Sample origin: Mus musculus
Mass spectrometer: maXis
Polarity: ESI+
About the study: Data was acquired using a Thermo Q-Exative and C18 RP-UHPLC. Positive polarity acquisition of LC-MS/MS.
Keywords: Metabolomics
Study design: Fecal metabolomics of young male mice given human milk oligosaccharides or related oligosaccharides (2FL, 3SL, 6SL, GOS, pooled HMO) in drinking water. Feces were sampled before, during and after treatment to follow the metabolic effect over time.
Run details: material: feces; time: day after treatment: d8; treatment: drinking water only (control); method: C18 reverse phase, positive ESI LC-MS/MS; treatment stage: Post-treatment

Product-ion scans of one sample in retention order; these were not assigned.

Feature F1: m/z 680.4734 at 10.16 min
# peak_mz  Height
439.280  999
117.091  555
389.253  552
175.135  527
447.294  486
468.303  451
381.237  416
439.784  413
410.255  401
505.334  395
313.202  372
380.245  371
623.403  358
391.233  353
409.268  348
333.190  339
621.419  327
526.340  326
506.340  314
233.176  297
215.149  296
331.212  296

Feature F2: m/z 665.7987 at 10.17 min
# peak_mz  Height
117.091  999
504.328  921
446.288  898
389.253  827
447.295  826
433.277  734
405.250  681
438.288  672
446.791  664
475.807  652
505.336  642
563.383  558
475.307  499
347.206  494
417.267  483
388.245  478
233.176  472
359.224  471
463.294  451
175.135  447
371.239  427
621.424  406

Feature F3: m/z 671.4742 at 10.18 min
# peak_mz  Height
505.335  999
117.091  937
447.294  890
417.265  810
389.251  781
409.267  761
563.380  732
446.290  638
438.288  620
637.420  586
475.307  559
621.425  552
533.350  537
388.246  515
108.086  492
579.378  479
313.198  477
331.209  471
99.081  463
347.207  444
115.075  441
405.251  432

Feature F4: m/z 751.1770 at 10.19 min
# peak_mz  Height
751.174  999
505.825  47
679.461  43
447.289  40
389.244  30
117.091  29
505.333  28
409.267  27
407.230  26
133.086  24
186.123  23
737.515  23
534.343  23
175.135  21
570.860  21
563.376  21
491.321  21
233.174  21
313.201  21
621.418  20
563.865  20
157.118  19

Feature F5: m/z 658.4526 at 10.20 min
# peak_mz  Height
658.450  999
117.092  66
505.339  61
447.298  49
175.134  48
389.252  44
395.253  43
361.224  39
419.263  39
366.234  32
621.424  30
453.799  29
380.249  28
331.210  28
115.077  27
424.275  26
99.082  25
429.288  24
467.314  24
593.397  22
448.303  22
313.200  21

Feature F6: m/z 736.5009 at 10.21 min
# peak_mz  Height
736.501  999
117.093  36
389.257  28
563.382  26
108.086  25
541.351  24
621.422  24
186.126  23
363.201  22
403.260  21
175.133  20
313.203  19
305.158  19
505.339  19
447.295  18
570.367  17
658.455  17
537.326  17
697.444  17
99.081  16
711.461  16
157.124  16

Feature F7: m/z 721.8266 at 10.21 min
# peak_mz  Height
721.824  999
447.295  38
117.092  37
175.134  35
115.076  32
505.336  30
99.081  26
461.292  25
477.306  24
475.312  23
371.241  22
419.264  22
679.468  22
255.161  20
533.354  19
549.372  19
361.223  18
491.320  18
695.459  18
357.228  18
389.254  17
621.419  17

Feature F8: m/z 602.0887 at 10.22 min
# peak_mz  Height
389.255  999
447.298  989
380.247  673
409.270  672
438.291  606
467.315  539
117.091  530
351.226  500
505.339  491
331.213  383
563.379  357
186.127  335
496.836  300
496.332  296
175.132  287
371.244  280
342.218  266
380.751  262
448.295  240
524.336  231
313.201  228
437.288  228

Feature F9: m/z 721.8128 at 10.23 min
# peak_mz  Height
721.811  999
233.172  35
447.286  34
117.090  33
389.246  32
475.300  28
175.133  28
621.413  27
505.329  27
461.285  26
133.085  26
679.453  25
331.204  25
108.085  24
115.074  24
403.243  22
453.288  21
419.257  21
535.339  21
433.267  20
313.194  20
186.123  20

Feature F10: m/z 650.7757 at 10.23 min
# peak_mz  Height
424.269  999
505.331  949
380.240  911
117.089  883
482.307  867
419.258  838
447.287  824
395.244  791
389.247  786
477.296  730
409.262  725
453.288  645
361.215  590
482.811  588
467.806  566
175.130  512
313.195  506
438.282  506
467.301  500
366.224  486
491.315  466
593.383  455

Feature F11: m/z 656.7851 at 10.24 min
# peak_mz  Height
447.287  999
117.090  979
505.328  655
621.409  638
419.255  563
651.423  541
535.340  516
477.298  490
453.290  476
361.217  450
175.130  426
395.248  425
593.383  413
420.260  380
331.208  371
366.226  368
563.370  361
351.217  360
653.423  356
115.074  352
395.746  352
511.329  347

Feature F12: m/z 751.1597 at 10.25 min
# peak_mz  Height
751.160  999
706.796  82
505.324  74
447.282  71
621.412  64
563.365  60
360.207  58
707.468  58
117.088  53
186.118  51
409.260  47
697.418  47
737.489  46
389.239  44
407.224  42
476.298  42
489.314  41
721.813  41
448.295  40
175.131  39
87.045  38
679.454  38

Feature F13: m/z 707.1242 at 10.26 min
# peak_mz  Height
707.120  999
117.088  42
175.127  34
108.081  33
115.071  33
233.167  30
389.239  28
679.437  28
157.117  27
505.319  26
424.257  24
402.251  23
482.300  22
563.359  22
621.397  21
391.218  20
651.410  20
87.041  20
99.076  20
433.262  19
446.267  19
491.302  19

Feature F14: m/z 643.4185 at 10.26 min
# peak_mz  Height
643.414  999
447.276  69
505.320  66
433.262  66
108.081  60
117.086  47
389.238  44
175.127  44
460.283  42
563.361  35
255.148  35
489.301  33
157.114  32
438.273  31
375.225  31
380.230  30
402.244  29
371.227  28
607.380  27
186.118  26
380.732  26
621.399  26

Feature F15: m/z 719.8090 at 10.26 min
# peak_mz  Height
117.088  999
447.276  885
490.293  744
716.785  657
519.316  610
505.317  602
491.300  591
563.365  567
389.238  530
548.336  527
717.117  527
679.437  510
577.354  481
680.449  472
374.213  462
681.418  458
667.407  439
432.257  434
438.272  434
375.226  430
621.395  402
175.129  400

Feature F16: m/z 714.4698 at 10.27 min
# peak_mz  Height
490.294  999
117.087  909
389.238  838
447.277  807
435.244  799
403.239  716
461.275  712
319.162  698
439.262  684
151.081  654
374.216  653
377.201  633
667.403  609
461.779  562
467.290  555
563.355  549
177.108  538
658.088  535
233.168  522
380.237  521
175.128  501
313.191  501

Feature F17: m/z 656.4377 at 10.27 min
# peak_mz  Height
447.280  999
389.238  920
117.087  799
651.403  742
409.752  661
621.397  612
175.129  557
99.078  542
460.285  536
505.320  522
563.358  522
419.252  514
506.327  500
653.409  492
491.309  485
482.297  420
453.278  411
375.224  409
361.206  400
337.195  390
438.773  381
593.369  374

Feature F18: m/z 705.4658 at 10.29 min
# peak_mz  Height
447.275  999
621.397  727
679.433  711
439.260  680
175.127  632
468.285  581
505.317  574
389.237  552
681.417  470
115.071  458
391.219  455
438.271  447
623.376  447
177.105  441
117.087  432
157.119  431
563.356  431
410.242  419
375.219  403
702.107  394
503.301  387
507.301  387

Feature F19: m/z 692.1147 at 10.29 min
# peak_mz  Height
692.107  999
389.237  69
117.087  60
175.126  58
505.311  54
447.277  52
108.081  52
621.397  52
496.315  43
233.167  42
446.270  41
405.232  38
563.355  35
433.260  35
449.254  34
347.194  33
679.436  33
463.267  33
115.070  32
417.250  32
255.147  30
409.252  29

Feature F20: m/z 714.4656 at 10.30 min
# peak_mz  Height
117.087  999
461.273  934
447.274  930
389.237  877
505.318  804
374.215  758
432.254  758
233.167  726
115.072  624
157.096  534
548.330  534
380.231  517
403.233  517
435.239  514
577.353  514
186.117  505
377.201  503
175.128  502
493.282  476
371.227  462
313.184  460
438.267  460

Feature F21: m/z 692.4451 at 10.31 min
# peak_mz  Height
692.443  999
175.126  44
447.276  43
117.086  41
563.359  38
389.239  37
108.081  33
679.431  32
233.166  32
505.315  31
433.262  29
409.253  29
504.310  28
359.204  28
99.078  26
475.291  25
446.270  25
438.271  24
115.071  24
87.039  23
313.186  22
371.226  21

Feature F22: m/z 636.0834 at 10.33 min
# peak_mz  Height
431.264  999
447.277  931
375.217  928
491.302  818
505.317  812
467.294  806
371.222  751
433.262  737
518.325  725
351.209  721
389.237  709
607.383  687
117.086  646
438.272  630
489.298  614
460.282  580
380.232  576
549.341  548
380.731  540
409.249  516
373.225  514
99.076  500

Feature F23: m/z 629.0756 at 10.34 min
# peak_mz  Height
629.074  999
389.238  78
447.278  71
505.319  63
117.087  58
563.356  52
409.259  48
108.083  46
621.398  41
380.234  39
467.288  33
175.127  30
496.316  27
371.228  26
438.273  26
622.401  25
448.283  25
313.190  24
157.118  24
186.116  23
351.211  23
467.795  22

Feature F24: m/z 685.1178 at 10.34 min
# peak_mz  Height
417.245  999
475.289  995
389.238  908
447.281  829
409.253  808
175.127  768
446.269  735
388.230  677
504.308  665
380.234  654
347.196  649
505.314  647
405.232  627
453.276  622
563.357  539
525.333  526
446.773  504
475.791  496
417.753  476
99.077  466
313.187  448
463.274  431

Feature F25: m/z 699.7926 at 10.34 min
# peak_mz  Height
117.086  999
439.265  910
447.279  856
381.222  826
555.342  801
468.282  795
352.205  760
623.377  746
313.186  707
497.302  652
449.257  634
505.317  590
391.218  586
177.106  573
410.242  568
496.305  547
409.254  542
380.230  522
467.290  497
389.238  496
233.168  463
186.118  456

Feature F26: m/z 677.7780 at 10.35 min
# peak_mz  Height
677.770  999
117.086  75
108.083  64
505.317  54
447.277  47
424.256  47
477.287  47
233.167  46
389.238  46
409.253  43
115.074  41
99.079  40
175.128  39
651.404  39
331.194  34
366.220  33
395.238  33
438.275  33
419.249  31
157.094  31
433.263  30
482.797  29

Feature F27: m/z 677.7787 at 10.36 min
# peak_mz  Height
677.775  999
117.087  58
389.240  38
447.280  35
621.404  33
409.254  27
175.129  26
482.301  25
380.234  24
505.324  24
511.315  24
395.239  24
366.218  24
563.360  23
313.193  23
233.168  23
453.282  22
419.251  22
115.073  21
424.259  20
87.041  20
99.076  18

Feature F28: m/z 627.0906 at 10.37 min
# peak_mz  Height
447.281  999
621.403  881
563.361  832
505.320  810
331.200  687
409.257  663
389.243  588
438.280  575
467.299  566
624.023  507
351.217  503
380.236  434
175.128  368
390.245  333
313.190  328
496.315  311
371.231  297
429.270  291
157.118  285
380.740  283
409.756  278
622.408  268

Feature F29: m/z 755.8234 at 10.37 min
# peak_mz  Height
755.822  999
432.252  44
117.088  43
555.348  41
677.774  32
175.131  31
677.432  31
678.434  31
468.286  30
447.277  28
115.072  28
753.482  28
549.344  27
621.399  26
737.486  25
461.276  25
706.790  25
381.228  24
468.787  24
433.267  23
389.239  23
707.116  23

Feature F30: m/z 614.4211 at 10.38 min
# peak_mz  Height
108.083  999
389.240  760
505.322  558
157.120  525
429.274  490
563.358  477
175.128  467
87.041  436
115.072  415
117.088  405
447.279  385
233.170  249
186.117  239
255.150  214
313.196  207
166.125  188
353.221  176
197.105  173
390.244  171
331.198  168
463.277  158
329.176  156

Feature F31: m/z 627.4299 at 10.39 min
# peak_mz  Height
447.285  999
563.365  893
389.246  724
505.326  720
621.406  554
448.291  460
438.280  422
233.168  399
409.258  397
564.370  389
175.129  387
438.779  385
467.303  355
351.723  347
390.246  329
380.237  319
624.023  316
331.201  313
371.237  287
554.356  280
313.192  277
506.331  272

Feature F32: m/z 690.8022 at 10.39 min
# peak_mz  Height
447.283  999
389.244  858
409.257  830
417.255  728
505.326  659
117.088  651
621.406  643
463.276  527
475.299  515
679.441  490
446.275  481
521.315  450
359.214  434
347.197  431
687.449  428
496.316  425
504.314  420
533.840  417
371.234  414
563.365  406
175.129  358
99.077  344

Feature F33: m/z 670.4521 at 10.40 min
# peak_mz  Height
447.284  999
419.254  902
453.283  855
511.326  664
409.259  641
117.089  630
482.305  605
361.213  590
233.171  571
395.245  553
424.264  552
438.275  534
477.292  511
540.340  490
157.116  474
389.242  455
366.223  450
175.131  410
402.248  392
424.764  383
460.289  380
431.270  373

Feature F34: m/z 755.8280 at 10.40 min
# peak_mz  Height
755.827  999
389.240  59
380.239  35
99.078  34
117.088  32
447.286  31
541.833  29
461.281  27
177.112  27
432.258  27
467.297  27
305.158  26
186.123  26
367.211  26
505.324  26
725.457  24
512.305  24
468.297  23
541.320  23
425.757  22
431.277  22
479.275  22

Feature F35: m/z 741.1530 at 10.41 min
# peak_mz  Height
741.152  999
115.072  50
403.236  35
157.119  34
233.168  28
291.214  26
380.238  26
175.130  26
505.324  26
468.284  25
313.196  24
497.302  24
737.485  24
87.040  23
679.443  22
739.466  22
432.255  22
447.285  22
563.362  21
439.772  21
433.266  21
693.130  21

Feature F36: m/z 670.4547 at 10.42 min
# peak_mz  Height
395.247  999
424.262  888
482.809  857
447.285  846
419.256  736
482.307  692
380.240  678
117.089  622
366.225  596
409.259  588
453.285  567
438.283  566
361.218  548
511.329  535
453.789  507
563.366  497
331.203  471
313.193  452
467.305  428
375.226  426
525.346  419
621.406  413

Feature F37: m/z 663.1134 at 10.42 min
# peak_mz  Height
663.107  999
117.090  63
447.286  56
563.367  55
431.270  53
433.269  52
389.245  50
157.121  44
621.408  43
99.079  42
375.230  42
322.195  42
409.260  40
108.084  37
505.325  36
402.250  35
175.131  33
429.280  33
489.308  33
373.234  28
496.820  28
607.387  28

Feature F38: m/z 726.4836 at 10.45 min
# peak_mz  Height
726.483  999
117.090  46
453.286  35
389.246  31
677.442  29
157.121  27
547.351  26
233.177  24
563.374  24
381.233  23
460.299  23
175.132  23
351.220  23
419.260  22
468.296  22
497.817  21
447.288  20
463.284  19
497.309  19
678.119  19
621.414  19
666.447  18

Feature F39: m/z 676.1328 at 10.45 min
# peak_mz  Height
447.288  999
482.306  891
117.089  691
389.244  686
621.410  684
453.287  673
593.380  658
424.268  624
511.827  568
366.227  551
651.426  515
433.271  513
477.299  511
431.276  503
409.266  500
175.131  498
371.237  466
481.304  458
313.195  456
351.221  455
337.210  443
535.341  443

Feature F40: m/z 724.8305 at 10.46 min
# peak_mz  Height
175.132  999
117.090  879
389.250  754
449.271  723
679.454  709
233.173  699
678.115  692
677.782  672
549.352  637
621.411  620
410.253  589
447.286  586
497.317  539
108.085  506
467.303  498
467.801  480
333.181  473
439.270  471
186.122  460
460.293  460
375.230  440
380.243  438

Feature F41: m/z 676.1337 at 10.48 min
# peak_mz  Height
621.409  999
651.422  963
447.288  889
409.264  850
419.260  596
380.236  577
540.346  577
361.219  540
461.289  540
438.278  523
607.400  519
117.090  500
172.105  490
375.233  488
366.228  478
389.247  476
482.316  473
593.386  473
477.297  471
453.287  449
505.332  442
563.370  432

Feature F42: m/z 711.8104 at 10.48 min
# peak_mz  Height
711.809  999
117.089  40
563.371  37
438.287  36
446.277  36
679.450  36
663.110  35
347.200  33
504.320  31
389.246  30
482.307  29
695.446  28
447.289  28
475.299  27
157.123  26
463.288  26
313.197  25
233.172  25
505.327  25
621.410  22
89.058  21
467.314  20

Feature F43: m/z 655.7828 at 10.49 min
# peak_mz  Height
447.290  999
402.258  763
431.276  710
467.302  668
433.274  642
431.777  627
375.231  603
505.331  600
438.283  599
460.798  590
409.260  585
409.763  548
518.330  546
380.242  543
389.249  538
373.232  515
489.319  476
496.325  466
549.356  427
115.073  425
491.315  377
438.784  374

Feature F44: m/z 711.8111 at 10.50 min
# peak_mz  Height
711.810  999
117.090  40
446.281  31
505.331  24
563.370  24
115.074  24
463.284  23
389.246  21
447.285  21
460.291  20
679.452  19
371.237  19
157.121  18
475.810  18
359.217  17
409.265  17
313.198  17
175.133  17
504.323  16
417.265  16
448.292  16
579.364  16

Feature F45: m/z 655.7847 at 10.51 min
# peak_mz  Height
375.234  999
460.295  968
447.289  963
409.262  841
431.279  811
621.411  746
117.090  718
467.304  665
389.248  652
489.315  630
491.314  618
402.255  574
373.232  571
438.285  546
607.404  532
505.331  529
496.327  519
380.246  514
351.219  475
438.786  472
460.797  470
393.251  439

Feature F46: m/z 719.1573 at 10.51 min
# peak_mz  Height
663.113  999
662.774  672
117.090  600
447.288  493
449.265  478
439.276  466
389.247  458
410.253  435
496.322  404
467.299  374
663.448  362
555.357  360
175.132  354
468.295  351
409.264  334
391.228  323
177.113  313
351.222  313
663.786  311
679.452  302
440.273  293
381.236  287

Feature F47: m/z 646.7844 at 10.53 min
# peak_mz  Height
447.289  999
389.247  870
563.371  793
409.264  751
438.286  686
505.332  669
621.413  555
448.293  519
117.091  493
467.305  374
175.130  364
233.175  354
371.240  336
331.207  330
496.323  330
313.197  329
506.333  328
467.807  325
525.341  305
445.276  296
380.245  293
351.224  281

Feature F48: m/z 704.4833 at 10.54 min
# peak_mz  Height
117.091  999
504.321  748
417.260  714
648.100  684
648.430  671
388.241  642
438.281  607
347.202  599
389.247  590
463.289  571
395.250  555
446.281  543
359.221  504
409.264  501
157.121  486
446.784  476
157.104  471
405.243  470
99.079  458
379.235  456
453.283  440
649.103  440

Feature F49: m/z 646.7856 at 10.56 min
# peak_mz  Height
447.290  999
505.333  818
389.247  668
409.265  597
438.285  584
621.418  569
563.373  445
467.306  385
380.242  367
313.196  336
117.090  317
467.808  313
525.348  287
233.175  281
371.239  255
429.280  255
390.250  252
438.789  248
448.291  238
496.328  221
506.335  215
564.382  213

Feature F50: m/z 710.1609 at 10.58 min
# peak_mz  Height
447.292  999
409.265  715
504.325  685
505.334  660
467.307  659
475.305  630
679.457  614
463.290  571
389.249  569
388.244  556
417.764  548
405.243  516
438.287  509
533.345  506
663.112  505
438.788  487
446.284  484
521.328  473
117.090  470
215.144  416
417.263  414
380.244  407

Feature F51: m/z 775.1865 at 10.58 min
# peak_mz  Height
775.186  999
697.138  62
117.092  54
696.793  54
186.124  51
409.752  51
726.823  48
726.487  47
461.287  43
380.253  43
726.161  41
351.225  36
305.155  36
405.251  34
577.369  34
409.281  33
711.819  33
373.237  33
490.319  33
721.143  33
505.332  32
433.271  32

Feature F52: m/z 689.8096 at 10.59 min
# peak_mz  Height
482.315  999
447.292  981
366.228  957
395.250  948
389.251  859
453.295  847
540.358  804
233.176  800
438.285  786
424.272  767
419.258  761
380.245  725
648.441  713
380.749  660
117.090  652
409.264  652
648.103  639
175.131  629
361.218  615
621.414  593
313.199  583
482.815  581

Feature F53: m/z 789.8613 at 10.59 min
# peak_mz  Height
789.864  999
117.088  102
592.885  70
711.465  69
745.493  58
696.801  57
373.241  55
447.291  51
447.783  49
186.126  48
253.152  48
697.798  48
430.763  47
712.173  47
409.258  45
755.477  43
697.134  42
711.809  41
418.249  40
518.345  40
157.124  39
476.301  39

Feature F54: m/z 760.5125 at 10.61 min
# peak_mz  Height
760.513  999
424.261  54
711.818  50
526.833  44
712.145  43
504.830  40
679.455  38
410.265  36
712.484  36
117.092  35
361.218  35
477.303  35
648.108  34
697.127  32
555.355  32
461.288  31
491.314  31
680.471  30
177.111  28
489.331  27
683.131  27
417.269  27

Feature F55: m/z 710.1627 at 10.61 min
# peak_mz  Height
417.264  999
621.419  939
165.101  926
475.304  903
438.284  863
409.269  779
706.811  747
637.410  732
446.289  729
491.322  714
331.208  676
563.379  666
249.170  653
467.814  628
447.292  623
186.125  580
405.246  580
695.453  568
496.831  547
99.080  545
117.091  517
419.261  517

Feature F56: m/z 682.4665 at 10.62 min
# peak_mz  Height
682.464  999
438.287  48
489.315  43
108.083  42
375.236  41
621.408  41
117.091  34
447.290  34
313.199  32
460.304  28
175.137  27
389.251  27
505.332  26
431.283  26
563.374  25
622.423  25
255.158  24
489.831  24
115.075  23
402.257  21
576.390  20
157.124  20

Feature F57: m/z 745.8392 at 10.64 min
# peak_mz  Height
745.839  999
697.140  58
697.819  56
696.808  50
117.091  44
697.476  44
584.878  37
555.376  35
424.771  31
621.420  30
439.276  30
497.318  28
447.293  28
453.296  26
197.115  25
439.774  25
438.285  25
468.300  25
373.233  24
463.289  23
569.377  23
405.242  23

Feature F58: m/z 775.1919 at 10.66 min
# peak_mz  Height
775.191  999
483.300  85
696.819  75
447.291  69
467.309  62
731.498  58
438.292  53
115.076  50
570.365  49
505.336  47
454.282  47
133.085  46
697.485  45
206.137  43
731.161  43
467.812  42
409.272  41
421.231  41
363.203  39
231.134  38
541.351  38
289.169  37

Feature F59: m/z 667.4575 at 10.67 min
# peak_mz  Height
667.457  999
438.285  64
563.375  55
505.336  52
621.420  52
115.075  48
525.354  48
409.266  46
447.298  41
496.323  39
351.228  37
331.214  35
439.284  34
380.239  34
108.086  34
313.201  33
233.178  29
117.092  29
648.449  27
438.791  26
186.123  25
255.159  25

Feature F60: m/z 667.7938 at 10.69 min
# peak_mz  Height
667.794  999
447.296  57
389.254  42
409.267  39
467.311  36
496.335  36
621.421  31
380.251  31
438.796  29
438.289  26
467.812  24
505.343  23
563.377  23
117.092  22
331.212  21
487.323  21
525.347  19
342.222  19
503.321  18
313.203  18
186.124  18
175.137  17
